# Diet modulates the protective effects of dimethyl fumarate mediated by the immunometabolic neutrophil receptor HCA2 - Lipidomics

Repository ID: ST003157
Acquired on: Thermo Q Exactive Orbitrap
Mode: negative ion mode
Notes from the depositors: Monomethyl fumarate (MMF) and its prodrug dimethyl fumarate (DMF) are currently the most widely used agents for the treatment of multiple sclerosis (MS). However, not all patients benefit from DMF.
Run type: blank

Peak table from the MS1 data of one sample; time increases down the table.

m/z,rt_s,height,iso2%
1202.782,1424,2.1e4,-
1069.802,1424,2.1e4,-
889.829,1424,2.0e4,-
564.937,1424,1.8e4,-
740.850,1425,2.2e4,-
500.785,1425,2.1e4,-
353.201,1425,2.0e4,-
460.331,1425,2.0e4,-
759.061,1425,2.0e4,-
866.835,1426,4.6e4,-
1191.765,1426,2.6e4,-
976.848,1426,2.4e4,-
718.832,1426,2.0e4,-
685.866,1426,1.9e4,-
957.817,1426,1.8e4,-
809.852,1428,7.5e4,-
1109.027,1428,2.7e4,-
498.142,1428,1.9e4,-
1218.786,1429,3.0e4,-
1445.268,1429,2.9e4,-
1285.764,1429,2.7e4,-
1096.775,1429,2.5e4,-
1270.056,1429,2.4e4,-
1095.820,1429,2.3e4,-
876.867,1429,1.9e4,-
1210.992,1430,5.1e4,-
756.505,1430,1.8e4,-
444.891,1430,1.8e4,-
1106.800,1432,2.3e4,-
881.827,1432,1.8e4,-
1529.362,1432,1.8e4,-
1502.334,1433,2.2e4,-
718.481,1433,2.1e4,-
715.118,1433,2.1e4,-
1030.820,1434,2.9e4,-
1260.742,1434,2.1e4,-
923.822,1436,2.5e4,-
991.810,1436,2.3e4,-
903.845,1437,2.7e4,-
984.841,1437,2.3e4,-
